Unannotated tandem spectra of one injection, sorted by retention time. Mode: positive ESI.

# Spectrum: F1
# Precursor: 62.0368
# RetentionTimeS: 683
mass, Int.
55.6257, 0.042
57.1740, 0.045
59.5212, 0.067
62.0369, 1.000

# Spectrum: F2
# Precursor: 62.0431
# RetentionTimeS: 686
mass, Int.
51.4819, 0.029
54.3081, 0.037
59.5214, 0.066
62.0432, 1.000

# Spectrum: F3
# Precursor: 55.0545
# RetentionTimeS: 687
mass, Int.
51.0233, 0.022
53.0025, 0.239
53.0389, 0.401
55.0545, 1.000

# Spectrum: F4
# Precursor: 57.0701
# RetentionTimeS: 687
mass, Int.
53.0025, 1.000

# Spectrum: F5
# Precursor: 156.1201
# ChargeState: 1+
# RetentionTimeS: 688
mass, Int.
72.9371, 0.072
77.0417, 0.085
90.9476, 0.055
105.0729, 1.000
113.9636, 0.112
114.9657, 0.087
131.9739, 0.055
132.9767, 0.074
133.1042, 0.463

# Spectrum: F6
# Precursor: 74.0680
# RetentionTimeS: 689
mass, Int.
56.0496, 0.285
56.0578, 1.000
57.0337, 0.150
58.9979, 0.058
59.5212, 0.381
68.5264, 0.267
69.0269, 0.121
69.5251, 0.079
71.0290, 0.256
74.0680, 0.237

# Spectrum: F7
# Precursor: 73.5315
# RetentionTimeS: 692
mass, Int.
53.0389, 0.037
55.0545, 1.000
56.0579, 0.058
59.5213, 0.041
68.5264, 0.041
71.0291, 0.033

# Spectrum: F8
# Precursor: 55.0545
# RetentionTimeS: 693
mass, Int.
53.0025, 0.180
53.0389, 0.369
55.0545, 1.000

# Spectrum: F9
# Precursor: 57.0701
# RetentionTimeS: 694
mass, Int.
53.0025, 1.000

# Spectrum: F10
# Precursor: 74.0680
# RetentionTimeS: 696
mass, Int.
56.0497, 0.241
56.0579, 1.000
57.0338, 0.100
59.5213, 0.321
60.0216, 0.109
60.5201, 0.081
68.5264, 0.318
71.0290, 0.203
72.0277, 0.080
74.0680, 0.293

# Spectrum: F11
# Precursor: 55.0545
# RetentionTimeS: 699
mass, Int.
51.0233, 0.011
53.0025, 0.187
53.0389, 0.348
55.0545, 1.000

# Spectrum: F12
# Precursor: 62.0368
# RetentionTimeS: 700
mass, Int.
56.8900, 0.056
59.5213, 0.122
62.0369, 1.000

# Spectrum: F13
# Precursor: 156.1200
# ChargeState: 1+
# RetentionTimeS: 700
mass, Int.
65.0735, 0.039
72.9370, 0.087
73.9377, 0.061
77.0415, 0.129
93.0367, 0.072
105.0729, 1.000
113.9635, 0.062
114.9656, 0.082
123.0836, 0.104
128.1068, 0.050
132.9765, 0.072
133.1043, 0.379
144.9924, 0.049

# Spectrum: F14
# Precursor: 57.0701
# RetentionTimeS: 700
mass, Int.
53.0025, 1.000

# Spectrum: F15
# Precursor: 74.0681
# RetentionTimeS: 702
mass, Int.
56.0497, 0.248
56.0579, 1.000
57.0337, 0.168
59.5214, 0.383
60.5201, 0.095
66.0258, 0.060
68.5264, 0.227
69.0270, 0.133
69.5252, 0.111
71.0293, 0.234

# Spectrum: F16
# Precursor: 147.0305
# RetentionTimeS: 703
mass, Int.
64.9274, 0.065
91.0543, 0.047
97.0073, 0.043
105.0700, 0.031
105.9540, 0.033
106.0030, 0.023
119.0853, 0.074
123.9641, 0.398
124.0147, 1.000
128.9505, 0.063
142.0252, 0.170
147.0312, 0.054

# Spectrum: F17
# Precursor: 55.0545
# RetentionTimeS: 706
mass, Int.
51.0232, 0.020
53.0025, 0.179
53.0389, 0.377
55.0545, 1.000

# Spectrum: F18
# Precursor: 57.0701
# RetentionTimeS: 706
mass, Int.
53.0025, 1.000

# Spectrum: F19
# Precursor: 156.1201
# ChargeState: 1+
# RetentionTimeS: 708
mass, Int.
72.9372, 0.057
75.0259, 0.039
77.0416, 0.072
83.8949, 0.037
90.9477, 0.063
93.0363, 0.052
105.0729, 1.000
110.0594, 0.048
113.9636, 0.062
114.0662, 0.048
114.9654, 0.061
121.0677, 0.043
131.9740, 0.056
132.9769, 0.057
133.1042, 0.505
144.8893, 0.038

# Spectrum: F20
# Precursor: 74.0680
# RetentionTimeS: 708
mass, Int.
54.9176, 0.054
56.0497, 0.280
56.0578, 1.000
57.0336, 0.118
59.5213, 0.370
60.0218, 0.111
68.5264, 0.163
71.0292, 0.194

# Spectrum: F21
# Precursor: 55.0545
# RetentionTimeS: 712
mass, Int.
51.0233, 0.018
53.0025, 0.236
53.0389, 0.380
55.0545, 1.000

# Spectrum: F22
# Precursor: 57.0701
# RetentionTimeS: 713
mass, Int.
53.0025, 1.000

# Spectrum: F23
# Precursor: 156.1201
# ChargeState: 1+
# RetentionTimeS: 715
mass, Int.
63.8903, 0.026
72.9373, 0.034
77.0415, 0.113
93.0364, 0.055
105.0729, 1.000
113.9635, 0.064
114.0658, 0.038
114.9649, 0.036
120.1622, 0.029
130.8419, 0.033
132.9762, 0.040
133.1043, 0.322
139.8627, 0.032
148.0688, 0.028

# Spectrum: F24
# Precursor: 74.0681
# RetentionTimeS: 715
mass, Int.
56.0497, 0.269
56.0578, 1.000
57.0337, 0.239
57.0448, 0.105
59.5212, 0.510
60.0216, 0.070
60.5201, 0.140
68.5264, 0.154
69.5252, 0.123
71.0291, 0.163

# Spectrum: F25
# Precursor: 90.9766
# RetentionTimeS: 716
mass, Int.
50.0154, 0.115
56.9650, 1.000
64.0181, 0.046
65.0386, 0.215
73.0840, 0.045
77.0125, 0.046
79.0175, 0.044
86.0176, 0.040
88.0040, 0.037
88.0231, 0.066

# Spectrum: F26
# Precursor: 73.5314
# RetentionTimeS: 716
mass, Int.
53.0389, 0.053
55.0545, 1.000
56.0579, 0.063
59.5213, 0.060
68.5264, 0.037
71.0292, 0.039

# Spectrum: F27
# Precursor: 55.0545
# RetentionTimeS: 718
mass, Int.
50.3520, 0.011
51.0231, 0.014
53.0025, 0.197
53.0389, 0.360
55.0545, 1.000

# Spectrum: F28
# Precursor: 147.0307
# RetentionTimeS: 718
mass, Int.
64.9274, 0.083
82.9890, 0.021
97.0076, 0.040
105.0699, 0.033
119.0853, 0.066
122.0192, 0.060
123.9642, 0.412
124.0148, 1.000
128.9505, 0.064
142.0253, 0.187
147.0309, 0.057

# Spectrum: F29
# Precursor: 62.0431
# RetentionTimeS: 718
mass, Int.
59.5213, 0.049
59.8415, 0.042
62.0432, 1.000

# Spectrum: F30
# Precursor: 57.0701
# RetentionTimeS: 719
mass, Int.
53.0026, 1.000

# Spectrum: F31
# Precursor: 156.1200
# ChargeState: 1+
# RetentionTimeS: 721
mass, Int.
51.9933, 0.025
72.9370, 0.060
77.0418, 0.090
90.9478, 0.039
105.0728, 1.000
113.9630, 0.048
114.9649, 0.068
131.9744, 0.042
132.9759, 0.076
133.1042, 0.417

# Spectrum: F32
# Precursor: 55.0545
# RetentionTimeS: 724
mass, Int.
51.0232, 0.022
53.0025, 0.202
53.0389, 0.380
55.0545, 1.000

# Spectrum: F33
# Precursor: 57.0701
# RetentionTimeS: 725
mass, Int.
53.0025, 1.000

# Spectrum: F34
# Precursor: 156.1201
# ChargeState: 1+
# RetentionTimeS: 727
mass, Int.
52.9476, 0.024
72.9370, 0.049
77.0417, 0.056
83.1026, 0.029
90.9476, 0.040
105.0729, 1.000
110.0699, 0.029
113.9639, 0.084
114.9657, 0.043
121.0674, 0.043
122.0710, 0.029
123.0834, 0.061
131.9741, 0.061
132.9774, 0.044
133.1041, 0.365

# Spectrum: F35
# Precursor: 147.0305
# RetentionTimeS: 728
mass, Int.
64.9274, 0.042
91.0539, 0.036
97.0075, 0.038
105.0701, 0.034
119.0852, 0.045
122.0187, 0.029
123.9642, 0.385
124.0147, 1.000
128.9506, 0.075
142.0252, 0.151
147.0316, 0.047

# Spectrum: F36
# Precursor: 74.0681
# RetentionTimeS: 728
mass, Int.
56.0497, 0.285
56.0578, 1.000
57.0338, 0.121
59.5212, 0.318
60.0218, 0.089
68.5264, 0.315
71.0290, 0.325
74.0681, 0.226

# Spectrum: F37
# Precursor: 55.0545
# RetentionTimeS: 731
mass, Int.
51.0233, 0.021
53.0025, 0.217
53.0389, 0.373
55.0545, 1.000

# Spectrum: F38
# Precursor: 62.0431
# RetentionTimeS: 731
mass, Int.
54.3504, 0.034
55.9920, 0.035
59.5213, 0.039
59.5369, 0.035
62.0432, 1.000

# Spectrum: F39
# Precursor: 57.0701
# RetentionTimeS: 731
mass, Int.
53.0025, 1.000

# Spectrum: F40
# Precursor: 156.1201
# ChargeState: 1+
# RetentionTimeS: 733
mass, Int.
72.9371, 0.058
77.0416, 0.088
90.9477, 0.039
91.9479, 0.028
93.0368, 0.053
105.0729, 1.000
113.9637, 0.075
114.9654, 0.068
121.0679, 0.030
123.0833, 0.042
128.0072, 0.220
131.9739, 0.055
132.9749, 0.046
133.1042, 0.368

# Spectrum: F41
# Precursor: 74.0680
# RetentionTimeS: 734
mass, Int.
56.0498, 0.413
56.0578, 1.000
56.0604, 0.144
57.0336, 0.201
59.5213, 0.264
68.5262, 0.123
69.5252, 0.139
71.0289, 0.189
74.0680, 0.303

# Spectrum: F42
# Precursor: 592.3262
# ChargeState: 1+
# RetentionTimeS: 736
mass, Int.
86.0950, 0.133
104.1055, 0.202
184.0730, 0.265
353.2290, 0.078
409.2552, 1.000
533.2474, 0.560
592.3189, 0.247

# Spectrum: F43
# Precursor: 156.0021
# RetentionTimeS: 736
mass, Int.
59.0313, 0.013
72.9370, 0.015
73.9374, 0.011
77.0417, 0.037
87.0619, 0.016
90.0336, 0.021
90.9477, 0.013
93.0365, 0.017
100.9965, 0.026
102.0173, 0.012
103.8711, 0.011
105.0729, 0.431
113.9633, 0.022
114.9655, 0.017
115.9754, 0.012
128.0074, 0.524
131.9743, 0.012
133.1042, 0.148
156.0021, 1.000

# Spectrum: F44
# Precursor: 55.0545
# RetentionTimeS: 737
mass, Int.
53.0025, 0.193
53.0389, 0.346
55.0545, 1.000

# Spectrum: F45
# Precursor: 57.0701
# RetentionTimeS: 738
mass, Int.
53.0025, 1.000

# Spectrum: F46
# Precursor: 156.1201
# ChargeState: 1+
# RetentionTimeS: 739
mass, Int.
72.9370, 0.041
77.0416, 0.088
87.0621, 0.033
90.9474, 0.038
93.0366, 0.068
105.0729, 1.000
113.9636, 0.094
114.9660, 0.039
123.0834, 0.053
128.0074, 0.220
131.9740, 0.072
132.9754, 0.057
133.1040, 0.409

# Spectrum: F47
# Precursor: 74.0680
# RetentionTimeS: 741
mass, Int.
51.0740, 0.074
56.0497, 0.255
56.0578, 1.000
57.0337, 0.197
59.0305, 0.064
59.5213, 0.359
60.0217, 0.154
68.5264, 0.330
69.0269, 0.069
69.5252, 0.107
71.0290, 0.334
74.0680, 0.263

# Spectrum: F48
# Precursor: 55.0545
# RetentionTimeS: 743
mass, Int.
51.0232, 0.017
53.0025, 0.193
53.0389, 0.349
53.4486, 0.015
55.0545, 1.000

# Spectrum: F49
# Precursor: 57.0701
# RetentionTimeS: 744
mass, Int.
53.0025, 1.000

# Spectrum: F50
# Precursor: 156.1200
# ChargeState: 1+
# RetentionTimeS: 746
mass, Int.
51.0561, 0.022
59.0314, 0.027
72.9372, 0.077
77.0415, 0.078
90.9474, 0.030
91.9476, 0.027
92.0818, 0.033
93.0365, 0.060
105.0729, 1.000
113.9635, 0.048
114.9655, 0.037
115.0830, 0.024
121.0676, 0.047
123.0834, 0.047
131.9748, 0.036
132.9762, 0.034
133.1041, 0.295

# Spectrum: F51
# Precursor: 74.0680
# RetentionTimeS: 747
mass, Int.
56.0498, 0.326
56.0578, 1.000
57.0336, 0.130
58.9981, 0.088
59.5213, 0.345
60.0218, 0.094
68.5265, 0.176
69.5252, 0.123
71.0291, 0.145
74.0681, 0.251

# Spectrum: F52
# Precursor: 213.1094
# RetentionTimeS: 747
mass, Int.
85.1009, 0.058
88.0755, 0.096
113.0958, 0.125
149.1309, 0.040
153.0900, 0.045
153.1266, 0.056
178.0289, 0.111
213.1096, 1.000

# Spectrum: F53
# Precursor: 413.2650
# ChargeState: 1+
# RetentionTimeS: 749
mass, Int.
103.1351, 0.041
104.1071, 0.080
171.0047, 0.075
184.0731, 0.137
185.0762, 0.057
189.0164, 0.083
301.1409, 0.241
319.7938, 0.045
322.7090, 0.056
341.2973, 0.048
413.2644, 1.000

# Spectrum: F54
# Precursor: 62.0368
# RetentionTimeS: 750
mass, Int.
58.6018, 0.045
59.5214, 0.088
62.0369, 1.000

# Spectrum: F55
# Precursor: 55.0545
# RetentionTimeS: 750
mass, Int.
51.6611, 0.011
53.0025, 0.172
53.0389, 0.370
55.0545, 1.000

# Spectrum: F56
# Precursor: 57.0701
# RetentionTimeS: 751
mass, Int.
53.0025, 1.000

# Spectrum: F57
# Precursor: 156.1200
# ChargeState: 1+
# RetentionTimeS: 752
mass, Int.
70.9550, 0.026
72.9373, 0.035
77.0416, 0.105
87.0071, 0.027
90.9477, 0.027
93.0365, 0.054
105.0729, 1.000
106.9753, 0.021
113.9636, 0.054
114.1276, 0.034
114.9643, 0.043
123.0832, 0.028
131.9739, 0.048
132.9764, 0.025
133.1041, 0.384

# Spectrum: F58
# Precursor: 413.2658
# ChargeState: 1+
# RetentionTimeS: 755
mass, Int.
55.9484, 0.026
104.1072, 0.037
160.8738, 0.033
184.0734, 0.108
184.8838, 0.035
189.0155, 0.076
204.7973, 0.035
241.9928, 0.038
301.1406, 0.279
413.2648, 1.000

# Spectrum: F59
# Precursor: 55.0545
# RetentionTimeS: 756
mass, Int.
53.0025, 0.181
53.0389, 0.346
55.0545, 1.000

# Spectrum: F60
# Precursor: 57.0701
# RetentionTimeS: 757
mass, Int.
53.0025, 1.000

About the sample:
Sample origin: Homo sapiens
Method: LC-MS/MS positive, data-dependent MS2 setting IE2
Material: serum
Project: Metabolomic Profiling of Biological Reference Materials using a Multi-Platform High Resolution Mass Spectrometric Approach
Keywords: Metabolomics, Biofluid
